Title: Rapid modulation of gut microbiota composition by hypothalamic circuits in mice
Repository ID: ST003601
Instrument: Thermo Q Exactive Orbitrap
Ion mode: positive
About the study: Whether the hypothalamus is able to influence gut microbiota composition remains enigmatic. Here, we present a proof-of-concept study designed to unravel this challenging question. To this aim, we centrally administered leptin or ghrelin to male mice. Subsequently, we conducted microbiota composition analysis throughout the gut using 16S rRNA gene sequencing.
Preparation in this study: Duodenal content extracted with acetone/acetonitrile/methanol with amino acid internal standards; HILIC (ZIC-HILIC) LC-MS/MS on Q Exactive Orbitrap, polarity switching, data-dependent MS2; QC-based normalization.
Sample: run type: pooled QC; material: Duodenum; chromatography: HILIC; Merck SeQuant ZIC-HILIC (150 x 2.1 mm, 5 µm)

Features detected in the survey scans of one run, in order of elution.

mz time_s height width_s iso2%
83.039 1742 3.5e5 22 -
84.044 1742 1.5e5 19 -
83.073 1742 5.9e4 45 -
83.047 1742 4.6e4 77 -
355.283 1742 4.0e4 32 -
140.070 1742 3.0e4 22 -
135.092 1742 3.0e4 74 -
195.113 1742 2.7e4 54 -
180.990 1742 2.6e4 45 -
72.081 1745 5.0e5 45 -
171.076 1745 5.7e4 67 -
124.087 1745 2.9e4 61 -
159.124 1745 2.6e4 192 -
60.045 1748 8.2e5 32 -
82.048 1748 7.6e5 19 -
130.050 1748 4.4e5 96 -
66.034 1748 1.9e5 38 -
369.351 1748 7.7e4 39 -
114.070 1748 6.4e4 32 -
68.045 1748 2.9e4 58 -
156.065 1748 2.8e4 58 -
121.059 1748 2.7e4 32 -
331.283 1748 2.6e4 42 -
102.091 1751 1.2e6 87 -
83.058 1751 8.1e5 74 -
83.040 1751 3.8e5 42 -
82.053 1751 7.9e4 170 -
127.050 1751 5.8e4 48 -
140.070 1751 4.3e4 26 -
159.113 1751 3.1e4 45 -
182.139 1751 2.8e4 51 -
134.071 1751 2.7e4 61 -
353.268 1751 2.6e4 22 -
182.009 1751 2.5e4 51 -
113.034 1755 6.1e4 87 -
60.045 1758 6.8e5 22 -
82.048 1761 7.4e5 16 -
84.044 1761 1.3e5 26 -
60.045 1764 7.7e5 29 -
167.056 1764 3.1e4 71 -
149.074 1764 2.8e4 35 -
107.967 1767 9.0e5 42 -
76.039 1767 5.0e5 32 -
533.325 1767 3.3e4 51 -
83.044 1767 3.2e4 132 -
83.076 1771 3.1e4 22 -
104.107 1774 9.2e5 19 -
83.041 1774 2.5e5 29 -
95.064 1774 5.9e4 58 -
110.060 1774 5.4e4 13 -
154.086 1774 2.9e4 141 -
214.155 1774 2.6e4 26 -
184.108 1774 2.6e4 74 -
84.063 1777 7.4e4 19 -
204.123 1777 7.4e4 13 -
80.033 1777 2.7e4 155 -
162.112 1780 8.2e4 22 -
258.110 1780 2.6e4 61 -
105.042 1783 1.3e6 48 -
74.096 1783 7.9e5 42 -
79.990 1783 4.8e5 26 -
132.077 1783 3.5e5 97 -
225.123 1783 2.8e4 39 -
114.072 1787 4.7e4 32 -
110.060 1787 4.0e4 16 -
95.063 1787 2.9e4 39 -
82.048 1790 6.3e5 26 -
81.049 1790 2.5e4 39 -
83.081 1793 1.1e5 10 -
84.058 1796 4.0e5 23 -
96.057 1796 6.3e4 194 -
74.096 1799 7.1e5 26 -
130.159 1799 6.9e5 35 -
104.071 1799 6.3e5 68 -
108.068 1799 6.3e5 35 -
76.039 1799 5.0e5 26 -
60.081 1799 3.2e5 35 -
126.022 1799 7.4e4 97 -
154.059 1799 4.2e4 64 -
140.070 1809 4.1e4 48 -
135.079 1816 3.1e4 187 -
132.098 1819 2.6e4 51 -
83.080 1822 9.6e4 26 -
82.048 1825 7.1e5 13 -
60.081 1825 3.3e5 19 -
83.080 1825 1.8e5 71 -
214.253 1832 2.5e4 84 -
130.159 1835 7.5e5 19 -
74.096 1835 7.5e5 23 -
88.039 1838 9.0e5 122 -
108.068 1838 6.1e5 13 -
115.070 1838 4.5e5 32 -
66.034 1838 1.7e5 23 -
95.064 1838 5.5e4 45 -
146.980 1845 8.7e5 520 -
84.044 1845 1.1e5 74 -
76.039 1848 5.3e5 48 -
94.053 1848 4.4e5 32 -
66.034 1848 1.7e5 29 -
188.139 1848 3.0e4 71 -
307.282 1848 2.7e4 139 -
130.159 1851 8.8e5 26 -
108.068 1851 6.2e5 45 -
84.057 1851 5.3e5 65 -
60.081 1851 3.6e5 29 -
61.040 1851 2.7e5 36 -
133.032 1851 3.0e4 155 -
79.990 1854 4.8e5 116 -
110.060 1854 5.8e4 65 -
137.051 1854 3.0e4 16 -
392.315 1854 2.7e4 74 -
74.096 1857 8.4e5 23 -
83.065 1857 1.1e5 19 -
146.980 1871 1.1e6 26 -
82.048 1871 6.6e5 13 -
76.039 1871 5.1e5 23 -
98.060 1871 2.9e5 100 -
84.044 1874 1.0e5 78 -
114.071 1874 6.5e4 39 -
81.026 1874 4.0e4 39 -
90.094 1874 3.9e4 91 -
130.159 1877 1.0e6 29 -
74.096 1877 8.3e5 23 -
104.071 1877 6.6e5 36 -
123.055 1877 4.8e5 55 -
115.070 1877 4.8e5 55 -
83.058 1877 4.4e5 52 -
60.081 1877 3.8e5 23 -
114.063 1877 8.1e4 29 -
137.051 1877 3.5e4 19 -
164.092 1877 2.6e4 45 -
114.099 1877 2.6e4 100 -
102.091 1880 5.0e5 58 -
94.053 1880 4.5e5 45 -
140.070 1880 3.0e4 81 -
83.040 1890 1.8e5 32 -
71.013 1890 2.7e4 168 -
142.097 1893 2.8e4 74 -
81.042 1896 1.2e5 45 -
140.070 1896 3.3e4 16 -
82.053 1903 8.9e4 58 -
110.060 1906 5.0e4 55 -
132.098 1906 2.9e4 42 -
130.159 1909 1.2e6 19 -
83.040 1909 1.2e5 26 -
74.096 1913 8.5e5 52 -
104.071 1913 6.5e5 29 -
123.055 1913 4.8e5 23 -
115.070 1913 4.8e5 32 -
61.040 1913 2.8e5 42 -
74.060 1913 2.6e5 78 -
83.081 1913 1.6e5 68 -
172.956 1913 3.2e4 110 -
118.091 1913 2.6e4 32 -
84.057 1922 4.5e5 16 -
104.071 1929 6.8e5 16 -
123.055 1932 4.5e5 26 -
60.081 1932 3.7e5 26 -
81.049 1932 4.0e4 26 -
244.190 1932 2.5e4 68 -
130.159 1935 1.3e6 36 -
115.070 1935 4.5e5 16 -
61.040 1935 2.8e5 55 -
114.072 1935 2.8e4 29 -
83.058 1942 5.0e5 32 -
154.061 1942 2.7e4 65 -
62.060 1945 2.9e5 23 -
83.072 1948 2.5e4 32 -
84.057 1951 5.1e5 32 -
60.081 1951 3.7e5 23 -
74.060 1951 2.4e5 19 -
94.053 1954 4.3e5 55 -
83.081 1954 1.8e5 42 -
217.155 1954 2.5e4 152 -
137.046 1958 8.7e5 20 -
105.042 1964 9.0e5 19 -
104.071 1968 6.7e5 16 -
